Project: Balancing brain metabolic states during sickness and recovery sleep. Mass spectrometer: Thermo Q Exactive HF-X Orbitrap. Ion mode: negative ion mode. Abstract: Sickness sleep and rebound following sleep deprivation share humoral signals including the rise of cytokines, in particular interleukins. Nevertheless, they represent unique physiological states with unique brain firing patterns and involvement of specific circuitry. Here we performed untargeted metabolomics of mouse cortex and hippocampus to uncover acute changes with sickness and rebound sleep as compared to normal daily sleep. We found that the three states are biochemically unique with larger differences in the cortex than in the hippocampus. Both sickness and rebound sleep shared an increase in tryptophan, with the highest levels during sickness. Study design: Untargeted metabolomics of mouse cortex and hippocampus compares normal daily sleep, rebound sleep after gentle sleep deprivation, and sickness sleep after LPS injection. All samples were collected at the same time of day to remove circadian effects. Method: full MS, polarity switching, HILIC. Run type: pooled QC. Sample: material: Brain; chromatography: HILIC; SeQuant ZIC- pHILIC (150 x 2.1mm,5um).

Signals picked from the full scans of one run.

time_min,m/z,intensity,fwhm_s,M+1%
8.07,129.019,1.1e7,7,5
8.09,308.099,1.8e7,11,12
8.09,87.009,5.2e6,10,-
8.11,175.025,6.6e6,8,-
8.13,128.035,7.0e6,14,-
8.19,129.019,1.0e7,6,-
8.21,94.981,1.7e7,5,-
8.21,87.009,6.5e6,9,-
8.26,129.019,9.5e6,12,-
8.30,129.019,9.0e6,7,-
8.32,115.003,5.3e6,6,-
8.36,91.022,5.3e6,28,-
8.37,175.025,4.4e8,11,7
8.37,124.007,2.6e7,3,-
8.37,94.980,1.6e7,10,-
8.37,351.057,1.6e7,10,12
8.37,174.017,1.6e7,12,22
8.37,359.043,1.2e7,12,13
8.39,87.009,1.5e7,6,3
8.45,94.980,1.6e7,8,-
8.47,87.009,1.0e7,8,-
8.49,300.039,8.2e6,12,10
8.49,128.035,6.6e6,10,-
8.50,124.007,6.3e8,4,3
8.54,124.007,8.2e8,4,2
8.56,124.007,8.5e8,9,2
8.56,249.022,5.3e7,9,4
8.56,79.957,1.5e7,10,-
8.56,125.006,7.0e6,11,-
8.60,124.007,7.6e8,8,3
8.60,171.006,2.7e7,9,3
8.60,318.096,2.1e7,9,10
8.60,381.110,2.1e7,8,10
8.60,94.981,1.7e7,17,-
8.60,256.095,1.7e7,9,8
8.60,197.022,1.2e7,8,5
8.63,88.040,1.2e7,3,-
8.65,130.062,2.4e7,3,14
8.71,89.044,8.1e6,4,-
8.71,147.030,6.6e6,8,-
8.71,191.020,6.5e6,14,-
8.73,88.040,2.5e8,4,0
8.73,130.062,1.9e8,10,0
8.73,112.052,6.7e6,8,-
8.75,131.065,8.5e6,6,2
8.76,88.040,2.5e8,4,0
8.76,130.062,1.9e8,4,0
8.76,261.132,1.1e7,7,8
8.76,89.044,8.7e6,4,-
8.78,346.056,2.7e8,9,11
8.80,88.040,2.3e8,6,0
8.80,89.044,9.2e6,8,-
8.80,112.051,7.2e6,7,5
8.86,110.985,1.5e7,10,1
8.86,78.959,5.6e6,8,-
8.88,91.022,5.5e6,38,-
8.89,145.062,2.2e7,3,11
8.93,662.102,1.1e7,9,23
8.93,115.076,5.0e6,12,-
8.95,306.076,3.6e8,10,11
8.95,152.534,3.3e7,6,11
8.95,540.054,2.2e7,9,15
8.95,128.035,1.6e7,12,-
8.95,272.089,1.4e7,10,12
8.95,161.045,7.4e6,4,6
8.97,146.046,4.5e7,3,5
8.99,146.065,1.6e7,6,12
8.99,127.051,1.4e7,6,6
9.01,102.056,1.3e7,3,15
9.02,146.046,3.7e8,3,-
9.04,145.062,2.9e8,7,6
9.04,148.050,6.4e6,4,-
9.06,128.035,6.6e7,7,-
9.06,188.056,2.5e7,10,8
9.06,146.060,5.7e6,7,6
9.10,146.046,8.9e8,6,0
9.10,152.059,6.6e6,7,-
9.12,128.035,7.9e7,9,5
9.12,102.056,6.5e7,9,5
9.12,341.109,2.1e7,10,13
9.12,488.162,1.1e7,8,17
9.14,174.041,9.8e6,3,-
9.14,146.060,5.7e6,8,6
9.15,80.975,1.6e7,3,-
9.17,146.046,4.7e8,4,12
9.17,128.035,5.6e7,4,-
9.17,423.091,1.0e7,7,12
9.17,78.959,1.0e7,3,-
9.17,228.028,9.4e6,4,4
9.19,162.956,1.1e7,3,-
9.21,94.980,1.4e7,23,-
9.23,88.040,9.0e6,4,-
9.23,96.969,6.1e6,7,-
9.25,80.975,7.7e7,8,-
9.25,78.959,1.7e7,9,-
9.25,182.058,1.0e7,8,5
9.25,244.059,8.7e6,10,7
9.27,174.021,5.1e6,4,-
9.28,130.051,4.6e7,7,-
9.28,88.040,2.1e7,6,3
